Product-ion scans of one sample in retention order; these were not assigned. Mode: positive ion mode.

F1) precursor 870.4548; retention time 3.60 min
173.1572 11
187.1096 12
243.1316 13
270.1160 16
283.0919 13
287.1323 22
380.1581 17
398.1653 49
455.2130 14
470.2446 15
480.1996 12
482.2061 13
497.2342 23
512.2465 16
529.2634 14
611.2889 18
622.2773 23
628.3280 100
629.3287 28
640.2908 26
641.2913 15
711.3644 17
721.3425 32
722.3396 15
739.3600 51
740.3597 18
741.3790 16
870.4522 50

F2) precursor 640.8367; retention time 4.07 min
86.0973 14
116.0732 8
136.0777 10
159.0889 12
165.0613 8
166.0840 15
215.1415 11
229.1530 19
233.1291 10
263.1371 100
264.1395 28
286.1451 9
323.1708 11
330.2054 9
343.1979 9
373.2076 9
415.1877 8
415.2530 10
415.6820 8
514.2811 8
533.3071 9
575.2908 13
585.3066 13
586.3068 12
626.3254 9
632.6396 8
637.3905 12
639.2670 11

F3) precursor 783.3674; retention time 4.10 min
120.0802 24
143.0799 22
183.1489 34
211.1470 22
213.1641 15
221.0964 26
229.1507 31
236.0072 16
242.1515 30
243.1309 22
279.1313 36
318.1769 23
331.1632 16
341.1422 18
355.2196 24
369.1393 33
370.1399 16
392.1928 15
402.1831 22
406.1580 19
415.2286 100
439.2508 17
466.1860 22
551.2831 53
560.2703 16
579.2742 17
720.3197 22
781.4863 15

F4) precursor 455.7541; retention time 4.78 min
86.0946 12
116.0775 13
120.0797 11
128.1313 10
143.1133 11
169.1357 10
175.0275 11
183.1650 14
193.0117 12
197.1283 12
206.0362 15
207.0819 14
212.1010 11
229.1517 100
230.1802 11
231.1070 21
244.1635 13
254.1445 11
259.1042 30
316.1278 16
317.1188 11
325.1861 16
345.1490 12
345.2007 10
360.7025 15
373.1522 23
381.2384 11
422.4373 10

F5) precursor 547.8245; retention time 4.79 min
53.9575 18
84.0794 17
86.1001 18
88.0404 19
120.0795 28
121.0820 19
129.1034 18
164.9311 18
183.1600 19
199.1831 18
223.1026 17
229.1531 100
230.1199 20
230.1591 27
230.1923 18
262.1097 17
270.1423 18
276.1348 17
285.1528 18
289.1378 16
316.0979 16
337.1010 17
343.2606 17
468.2108 17
486.2588 25
488.0709 18
490.2253 16
525.3217 30

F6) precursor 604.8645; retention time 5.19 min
102.1089 13
183.1166 17
188.9896 14
228.1340 36
229.1519 100
230.1529 20
257.1544 12
282.0995 14
322.1776 12
342.2555 12
357.1764 12
363.3956 12
369.2129 14
370.2479 30
386.7231 12
399.2387 23
425.2735 12
427.7738 13
436.1900 12
442.2703 12
443.2680 12
453.2727 12
470.2609 21
483.3188 13
495.3221 12
568.9099 13
585.3907 13
585.4340 12

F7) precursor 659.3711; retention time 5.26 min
86.0953 16
120.0909 13
146.0676 16
175.0273 14
201.1263 14
202.0765 23
211.0886 14
212.1441 17
229.1536 100
230.1552 22
231.1642 13
232.1021 18
243.1082 14
313.2623 16
329.1872 15
342.2433 14
343.2549 14
357.1656 14
371.1963 17
428.2453 26
457.2848 23
467.2347 16
515.2098 13
559.3953 14
585.3468 15
591.0358 14
612.3540 27
640.3676 14

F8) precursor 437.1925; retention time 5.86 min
97.0233 8
105.0708 6
109.1089 9
133.0630 8
135.0037 7
147.0110 7
156.0768 7
164.9335 9
166.0511 6
173.0343 8
179.0558 7
184.0754 6
190.1171 8
225.1083 7
232.1144 5
244.2565 7
256.8643 8
278.9231 6
285.1191 6
303.1203 18
305.1251 6
316.9395 7
325.2534 6
332.8549 6
334.8090 6
360.2343 6
369.9389 6
437.1924 100

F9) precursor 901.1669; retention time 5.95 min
175.0300 11
176.0941 12
196.2090 18
229.1534 100
230.1548 19
281.8322 12
342.2520 12
353.8935 13
355.9758 13
422.2083 11
437.1909 16
470.2562 11
483.7761 12
490.2821 14
573.9467 14
579.3457 13
586.3382 12
600.3516 11
621.8356 12
633.8849 12
683.8879 14
711.4637 13
761.3072 12
775.9506 13
782.9102 12
792.4451 12
792.9600 12
798.9048 13

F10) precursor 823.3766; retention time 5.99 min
111.0737 12
120.0800 14
121.0841 14
135.0031 13
136.0769 12
138.1580 12
184.0699 14
206.0474 12
295.8145 12
314.2166 13
390.2021 14
394.1901 11
396.1858 13
415.2158 13
416.1845 11
431.2079 13
437.1934 100
437.2505 20
437.5027 12
438.1942 60
439.1955 27
490.2912 21
491.2888 19
503.2951 11
568.8242 12
586.6800 12
607.1460 15
704.9514 12

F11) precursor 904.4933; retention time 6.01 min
86.1001 6
104.1153 7
120.0801 8
143.1156 6
159.0989 5
213.2170 6
229.1492 5
268.1398 7
316.1932 6
332.1625 6
341.1414 6
360.2910 6
365.0990 5
431.2195 17
432.2206 11
437.1911 11
438.1892 5
443.2473 7
454.1999 6
487.1753 7
490.2908 100
491.2911 46
491.3834 7
492.3010 8
508.2086 6
522.9731 7
603.8054 8
669.2449 7

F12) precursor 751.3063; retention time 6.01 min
101.0698 9
129.0984 8
169.1306 13
172.0786 9
184.9828 9
186.1255 9
203.0991 8
313.1887 8
335.2129 9
337.1039 27
374.3529 8
407.2222 8
414.1635 8
430.2648 10
431.2174 23
431.2633 8
437.1935 100
438.1952 32
439.1969 8
439.2593 9
441.2114 8
447.2364 12
490.2895 17
491.3525 9
512.2949 8
543.1580 9
590.9107 9
633.0947 9

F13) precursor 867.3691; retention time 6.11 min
104.1050 5
109.0964 4
157.1366 4
291.1863 4
301.2172 4
311.2578 5
318.8250 4
341.1276 4
431.2209 8
438.1960 5
440.0512 4
452.0121 4
453.1664 100
454.1687 34
454.2510 5
455.1662 12
456.1550 7
490.3028 4
491.2936 6
547.0704 4
551.3611 4
605.5405 4
615.2552 4
640.2372 4
663.2310 4
683.1292 4
748.2274 4
767.9146 4

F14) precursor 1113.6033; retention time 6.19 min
125.0003 12
224.8132 10
297.1017 10
332.1491 8
333.1633 9
354.1331 10
384.8528 13
437.1877 10
474.3218 9
479.8057 10
490.2851 9
494.3211 77
495.3275 29
496.2472 10
515.3908 8
516.3016 100
517.3095 27
518.3209 22
518.3737 10
540.3011 9
574.2710 10
665.0398 8
694.1628 10
699.2526 11
1025.5348 9
1040.1331 9
1110.9642 10
1113.5922 10

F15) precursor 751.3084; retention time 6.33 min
104.1064 7
160.9472 6
165.1915 7
184.0684 10
191.7873 6
193.1276 7
203.1756 7
220.0723 6
257.1480 6
261.0936 7
287.2310 6
301.6729 7
318.9955 6
337.1022 62
338.1062 10
338.1820 6
339.1134 7
340.1040 7
340.2897 6
361.2718 9
364.2372 6
400.9086 6
437.1925 100
438.1954 32
439.1996 14
516.3090 7
521.2062 7
619.2855 6

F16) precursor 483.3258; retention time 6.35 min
56.0018 3
82.0718 2
86.0990 3
87.1028 3
104.1049 6
110.1058 3
116.9916 3
121.0973 3
124.9986 17
143.0119 3
155.0083 2
168.1480 3
173.1599 3
184.0296 3
184.0730 100
185.0762 11
189.1617 3
192.9564 2
226.0159 2
227.0511 2
249.0645 3
258.1084 3
299.2548 5
339.2823 3
340.2792 3
448.7636 3
464.3091 2
483.3240 4

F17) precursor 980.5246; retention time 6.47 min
103.8822 5
104.1067 8
184.0714 6
217.1888 5
264.1055 7
337.2683 11
361.2760 6
402.8613 5
478.2923 13
479.2936 9
485.1852 5
500.2678 7
501.2704 12
502.2927 15
503.2989 6
507.2487 14
508.2562 11
508.3574 5
520.3536 7
542.2455 8
542.3146 22
543.3179 6
543.3507 7
566.3189 100
567.3293 31
568.3149 12
590.2970 5
907.5220 5

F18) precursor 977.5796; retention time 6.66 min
78.9557 3
104.1073 3
184.0710 7
216.0663 3
282.2774 4
312.2322 3
313.2726 39
314.2763 6
339.2885 16
340.2939 6
360.9286 3
365.2127 3
393.2385 4
435.2477 3
436.2805 23
437.2834 4
437.3321 3
454.0833 3
454.2906 100
454.3555 3
455.2935 23
456.2954 9
496.3371 3
507.2989 3
518.3243 3
519.3284 6
524.3014 3
525.3119 3

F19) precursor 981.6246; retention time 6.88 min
101.1409 6
104.0687 6
104.1079 33
104.1275 6
124.9981 5
157.0220 5
171.0787 5
183.1865 5
184.0739 9
187.1412 6
255.1659 6
303.1110 5
342.2963 6
359.2704 6
365.2975 11
480.3077 5
482.3460 5
485.2631 11
485.3473 5
486.2672 9
502.2872 7
504.3395 12
522.3577 22
523.3581 13
543.3665 6
544.3361 100
545.3415 73
546.3447 12

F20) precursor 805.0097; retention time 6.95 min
104.1062 10
184.0702 8
219.1034 7
221.1444 7
248.9707 9
446.1654 7
464.1725 8
486.2898 7
497.3508 7
502.3330 8
504.3382 10
522.3591 19
523.8241 7
531.3627 7
533.3258 10
544.3384 100
545.3371 15
546.3433 7
554.3252 8
567.3325 8
570.3600 8
605.5364 8
667.9707 7
695.9138 8
721.2066 7
733.2685 7
781.0046 7
802.6694 9

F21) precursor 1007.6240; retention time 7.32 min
173.0291 7
184.0721 44
339.2822 9
341.3031 19
342.3104 12
365.2775 7
421.2714 7
461.2438 9
464.3084 28
465.3102 7
467.8969 6
482.3215 100
482.3937 8
483.3243 29
484.3329 7
504.3023 32
506.3481 7
522.2868 12
522.3606 11
524.3688 97
525.3705 45
526.2846 59
526.3672 13
527.2963 10
530.3127 10
546.3467 9
547.3552 8
1007.6134 14

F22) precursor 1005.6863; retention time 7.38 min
104.1055 6
189.0036 5
266.9957 6
341.3010 8
345.3454 6
362.1544 6
462.4615 6
482.3240 10
483.3414 8
487.2798 8
504.3158 6
515.2609 5
522.3683 5
522.3965 6
524.3702 100
525.3732 25
526.2841 7
526.3754 14
527.3857 5
534.2542 6
546.3551 27
547.3616 10
548.3762 6
562.3016 5
568.2948 6
572.3568 9
631.3416 5
654.2680 7

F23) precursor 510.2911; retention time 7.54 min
50.0376 10
81.0735 15
87.0452 9
95.0847 12
109.0984 16
110.1057 11
121.1059 8
124.9383 15
124.9979 10
167.9783 59
168.0087 8
184.0742 13
204.0746 11
216.0797 8
216.1148 8
237.2302 9
239.0985 9
333.2463 8
336.3282 12
341.3012 17
367.3212 19
378.3169 9
449.2399 100
450.2469 21
451.2472 12
468.2646 11
507.3274 12
510.2931 34

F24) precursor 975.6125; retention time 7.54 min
104.1061 7
159.0887 7
185.9870 8
367.3214 12
369.3347 8
426.4175 9
449.3362 8
466.3238 39
467.3291 7
488.3057 18
489.3183 14
490.3271 16
497.3720 8
508.3477 8
509.2034 7
509.2581 7
509.3402 10
509.3976 8
509.4591 7
510.2902 100
510.3724 7
511.2914 45
512.2937 18
524.3817 11
526.3193 8
550.3902 7
573.3798 7
817.3211 7

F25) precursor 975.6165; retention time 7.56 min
104.1194 15
135.0078 5
162.0537 6
185.1017 6
230.1138 6
259.1090 6
286.2548 5
293.1742 5
305.1633 6
346.4131 5
365.2016 6
392.0067 7
435.2646 7
466.3277 8
467.3152 5
508.3380 6
510.2918 100
510.3875 12
511.2986 14
512.3025 15
550.3815 8
558.3759 6
570.2382 5
586.2133 5
624.1282 5
663.0929 5
666.3115 5
975.6229 6

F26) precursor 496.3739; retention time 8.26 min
68.9571 5
86.0947 4
98.0935 4
98.9850 7
155.0099 7
167.0698 5
176.0601 5
184.0764 4
187.1577 4
198.0458 8
260.1279 4
270.3124 5
309.0829 5
312.8584 4
322.3467 100
323.3516 27
324.3597 6
340.3564 15
340.7627 4
341.3532 9
353.2773 5
420.3241 8
422.3151 4
435.2651 7
437.4660 4
477.3534 7
494.3665 9
494.5631 37

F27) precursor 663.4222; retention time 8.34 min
103.0351 3
159.1392 3
166.1385 4
172.0736 3
175.0329 3
184.0711 13
206.9305 4
213.1041 4
237.1069 3
311.2993 4
311.8642 4
330.0036 3
331.1276 4
332.8191 4
333.1447 100
334.1461 22
335.1540 5
337.1049 3
339.1301 3
353.2628 9
354.2620 3
358.1326 3
370.2072 3
387.3806 4
395.2928 3
475.2407 4
538.3172 4
660.5317 4

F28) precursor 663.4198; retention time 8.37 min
81.0754 7
85.0960 7
140.0737 9
164.0057 8
166.1691 8
184.0735 43
185.0748 7
190.0022 7
199.1411 8
208.8967 7
257.7861 9
260.1278 8
293.1710 7
310.2722 8
331.9454 8
333.1447 100
334.1450 37
336.1491 7
342.1457 7
351.1516 9
353.2648 20
353.3144 8
354.2623 11
503.2977 8
555.3786 8
600.3425 7
601.3219 7
602.3802 8

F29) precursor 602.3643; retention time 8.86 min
59.9026 21
136.0329 19
144.0661 22
168.0629 22
178.1180 18
184.0835 21
225.0863 18
233.0633 22
234.0842 18
235.1956 21
246.1476 45
246.1835 25
275.1439 60
292.1554 43
293.1564 18
349.1899 18
414.2970 18
423.2875 19
430.2179 70
432.2133 19
485.2827 27
490.2561 20
542.3341 63
543.3016 19
543.3399 31
544.3608 18
600.3616 18
602.3671 100

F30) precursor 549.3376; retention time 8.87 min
79.0530 5
87.9602 5
119.0870 7
129.0457 5
133.0630 5
150.1002 5
161.0556 5
207.0654 7
225.0748 16
226.0751 11
265.0707 6
276.1545 5
304.1536 5
375.3806 5
377.1915 35
378.1922 11
393.3816 5
425.3226 6
435.3185 5
436.7090 5
437.2127 20
440.2348 7
489.3160 20
490.3177 10
491.3269 6
503.3801 6
546.3742 9
549.3392 100

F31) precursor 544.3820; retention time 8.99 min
120.0410 14
129.0534 11
133.0632 25
146.9847 16
150.1029 15
161.0616 12
163.0753 14
163.1160 15
167.9292 11
180.0709 14
189.0540 24
197.0760 12
201.1098 13
207.0655 34
225.0744 100
240.1853 13
258.2237 12
282.1384 12
288.2869 12
321.1084 11
337.2692 12
374.0919 11
383.1742 15
432.2221 12
434.2509 24
435.2402 11
489.2969 12
518.3878 11

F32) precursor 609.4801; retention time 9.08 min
104.1088 20
109.1069 10
110.0558 11
117.0950 12
126.0941 11
138.0608 21
149.0986 12
184.0740 68
185.0751 13
186.0660 10
215.1285 10
226.0311 10
227.1622 10
251.2468 10
262.1499 12
262.2933 11
269.1163 14
305.1601 11
308.1527 10
309.2681 10
311.1553 12
327.1279 10
327.2260 100
328.2280 35
431.1728 11
553.3718 22
553.4269 11
607.3654 13

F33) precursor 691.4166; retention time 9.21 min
96.0857 5
98.0521 6
134.1131 6
141.0659 6
148.9190 5
149.0597 7
151.1445 6
154.1211 6
166.0973 5
184.0743 48
186.0795 5
190.7839 6
203.1048 5
216.9224 7
219.1739 6
278.0507 5
280.1258 7
281.0921 5
281.1277 16
309.8240 5
316.2852 5
377.2686 5
448.2139 6
513.4479 6
558.2915 5
636.4417 5
688.4778 7
691.4178 100

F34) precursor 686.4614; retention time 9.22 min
83.0853 13
97.0645 15
107.0540 16
121.1083 13
127.1521 16
149.0597 23
163.1120 15
184.0726 21
205.1230 23
211.0427 12
219.1729 47
221.0792 12
251.1270 14
279.1212 95
280.1210 23
335.1806 41
352.9706 17
415.1692 14
445.1847 100
445.2502 22
446.1870 38
447.1961 16
449.2356 15
465.2821 15
502.2451 18
519.4243 12
549.4948 16
557.3290 14

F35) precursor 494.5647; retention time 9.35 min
85.1015 3
140.0855 2
174.0872 2
176.0705 2
179.9801 2
184.0755 2
184.8937 3
217.1597 3
239.1481 2
242.2785 4
260.0155 2
269.9888 2
270.3128 6
271.3199 3
274.1728 2
318.1193 2
323.3241 2
352.2204 3
355.2002 3
381.2152 3
393.4646 3
400.6621 3
425.7370 2
429.1112 2
475.8819 2
487.6802 3
491.3131 3
494.5628 100

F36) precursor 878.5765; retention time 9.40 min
98.9775 15
160.0331 16
184.0718 100
185.0757 16
305.9811 22
415.1729 36
416.1789 21
471.2383 54
472.2427 23
527.3015 66
527.7531 15
528.3052 50
551.3522 17
563.2363 29
564.2291 23
581.2347 63
583.3476 20
603.5429 20
637.3011 22
638.3041 21
694.3641 19
725.5599 24
725.6656 16
731.4081 16
750.4255 22
810.5947 19
817.5838 17
876.6768 20

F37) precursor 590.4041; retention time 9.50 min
89.0619 15
124.0843 12
132.9922 13
135.0034 15
146.0896 13
167.0468 16
167.9808 13
168.9871 11
177.0878 12
181.0414 12
181.1196 15
203.0569 15
209.1154 16
254.0751 12
282.1834 12
299.1444 11
310.3005 12
337.1562 15
393.1142 12
459.2946 12
466.2352 13
478.2740 32
486.5138 12
524.2523 11
573.0910 12
587.5544 38
588.3389 15
590.4040 100

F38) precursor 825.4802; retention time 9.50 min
72.8844 10
97.0979 11
104.1074 7
120.9882 7
146.9872 7
156.9525 7
175.9679 7
184.0724 100
185.0806 8
204.0269 8
244.1793 7
305.9774 26
306.9850 8
367.1308 12
370.2035 7
402.1840 7
409.2279 7
410.2009 7
418.3091 7
645.4854 7
648.4639 12
700.4369 7
707.5547 7
709.5048 10
726.5791 8
822.6743 8
823.4761 7
823.6534 9

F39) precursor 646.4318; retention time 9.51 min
109.0800 12
131.0839 13
140.1445 12
162.0464 16
184.0713 38
187.0899 14
207.1280 25
216.0996 12
223.0981 38
241.1082 25
262.1463 22
282.1567 12
283.1161 47
288.1858 14
292.1500 17
320.1472 23
335.2244 12
375.2772 12
449.2321 14
472.2694 23
477.2372 21
532.2855 15
534.2939 12
586.4067 45
587.4202 21
643.8904 13
644.4108 75
646.4260 100

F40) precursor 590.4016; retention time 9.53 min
58.0827 22
95.0887 35
104.1061 25
164.0759 24
179.0717 21
181.0591 25
184.1374 23
207.0646 28
217.1039 21
221.9282 22
228.0677 22
236.0565 20
237.1232 28
243.0835 23
291.2202 25
341.2487 20
367.1454 24
387.2509 22
388.2412 23
406.2238 23
412.8011 28
460.3125 26
479.2576 40
480.2551 22
565.8649 30
587.5458 96
588.5513 100
590.3988 75

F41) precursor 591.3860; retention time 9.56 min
89.0562 5
121.0996 4
133.0919 4
153.0446 3
164.0847 4
181.0493 4
184.0843 4
253.0683 4
254.0813 4
309.3311 3
322.1386 3
340.2437 3
366.3197 4
367.1330 8
369.3546 3
405.1804 3
427.2932 3
449.2402 3
458.2639 4
461.2600 4
477.3383 3
479.2586 19
480.2673 6
480.3192 4
481.2581 4
492.9804 4
588.5579 5
591.3865 100

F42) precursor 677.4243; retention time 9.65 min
107.1063 13
135.0820 13
149.0187 12
163.0780 12
177.1170 19
181.0488 14
184.0743 22
229.1353 13
248.1812 16
279.0824 13
281.0893 13
297.0952 24
330.1447 13
346.1586 12
348.1402 15
367.3215 14
415.9910 17
422.2584 15
424.2870 17
505.2772 17
529.4406 13
565.2950 17
579.2181 14
617.4020 43
618.3995 13
662.5775 14
674.4614 14
677.4244 100

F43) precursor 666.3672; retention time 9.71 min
83.0528 13
91.0558 9
166.0898 9
215.1579 10
223.0512 17
246.0841 10
258.1440 11
271.2052 19
279.1164 13
335.1761 13
337.2730 20
339.2892 10
356.2654 10
377.0908 14
413.2625 34
447.1615 21
453.1189 12
509.1867 38
565.2518 17
566.2504 14
582.4294 9
621.3024 100
622.3057 31
622.4221 9
623.3076 11
635.5341 10
645.3076 18
663.3999 17

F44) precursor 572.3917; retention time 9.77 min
119.0511 6
158.0927 5
174.1265 6
177.0850 6
202.1226 18
203.1190 15
212.0958 5
220.1325 8
221.1317 7
230.1139 5
238.1457 5
248.1267 33
249.1300 7
266.1378 30
267.1407 8
288.1229 11
317.1707 12
318.1676 5
348.1434 5
380.2707 4
400.2449 21
401.2481 10
460.2669 33
461.2656 10
512.3705 24
513.3769 10
570.5998 4
572.3908 100

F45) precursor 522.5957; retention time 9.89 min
82.9460 7
97.0705 9
119.0868 6
125.0961 7
133.0862 9
134.9988 6
184.0711 15
217.0454 5
223.0584 5
242.2108 8
270.2762 7
270.3141 6
274.9440 5
301.1661 6
315.0954 8
344.0904 6
347.0837 5
356.0779 5
378.1595 8
381.3233 12
453.5147 6
465.2400 5
476.7459 6
499.4016 5
517.1668 6
519.4070 7
520.9168 5
522.5977 100

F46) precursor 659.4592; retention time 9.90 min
125.0828 10
175.0567 11
184.0728 61
185.0725 12
205.1090 10
251.1399 13
257.2473 11
269.1471 13
274.1432 31
283.0757 11
292.1537 24
308.2624 12
333.1391 11
336.2005 12
353.2087 19
417.2701 12
443.3181 14
447.2666 10
465.3264 14
487.2974 10
488.2856 10
547.3348 29
577.4462 22
578.4470 15
598.3235 10
599.4385 52
600.4388 18
659.4584 100

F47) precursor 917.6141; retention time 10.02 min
219.1735 11
259.1693 7
267.1223 13
415.1747 74
416.1803 14
471.2378 85
472.2421 20
473.2387 8
527.2997 100
528.3027 27
563.2291 27
564.2339 12
581.2393 59
582.2415 17
583.3612 12
619.2927 9
620.2945 9
637.3027 51
638.3068 13
639.4420 8
675.3569 17
676.3588 10
693.3631 18
694.3649 15
731.4100 36
732.4250 16
749.4272 10
787.4871 10

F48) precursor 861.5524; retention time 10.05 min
149.0562 6
192.1623 6
321.1273 8
390.2304 6
415.1739 72
416.1763 23
471.2379 43
472.2429 13
473.2434 11
489.2581 8
527.3011 100
528.3007 34
529.3082 6
563.2279 23
581.2411 26
583.4026 8
619.2932 14
620.2733 13
637.2953 18
675.3522 18
676.3569 10
693.3584 11
731.4122 17
733.4210 6
787.4810 11
800.5132 7
858.5255 10
861.5635 13

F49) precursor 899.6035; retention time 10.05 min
104.0506 8
124.0865 8
155.0630 8
184.0731 10
190.0928 10
205.1301 9
219.1756 41
220.1730 11
288.9726 8
305.9700 9
371.2025 8
379.2465 14
421.1723 8
477.2278 10
512.3993 10
628.4177 9
676.1447 9
682.4294 10
694.5096 10
707.4781 11
726.5611 11
779.1064 9
779.5837 9
804.5484 9
831.7595 10
884.3774 10
896.1274 9
899.5972 100

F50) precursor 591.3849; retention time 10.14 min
113.0372 10
185.0790 9
211.0599 30
212.0982 10
213.0534 9
213.0758 24
214.0744 13
222.8712 10
236.2366 9
240.1050 9
293.1167 9
335.2212 13
336.2298 9
354.1948 9
419.2388 18
420.2343 10
421.2412 9
476.2955 9
479.2566 18
480.2627 21
481.2825 11
531.3611 25
532.3677 11
533.3762 11
588.5524 16
589.4272 19
589.5482 18
591.3872 100

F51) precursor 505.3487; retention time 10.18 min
103.9778 31
104.0082 32
111.0846 37
133.0841 34
134.0215 29
141.0533 35
143.0638 37
149.0432 36
154.9692 37
156.1320 38
167.1088 33
169.0500 100
185.1521 37
239.1418 30
239.2379 34
252.8824 35
256.3001 37
270.3098 30
282.3108 29
301.2046 50
324.8819 29
329.1706 36
378.2336 30
383.6695 28
393.2260 57
446.4227 32
473.7953 33
505.3449 50

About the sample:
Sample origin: Homo sapiens
MS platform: maXis
Method: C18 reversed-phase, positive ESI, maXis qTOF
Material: sputum
Project: Cross Sectional CF Sputum Samples
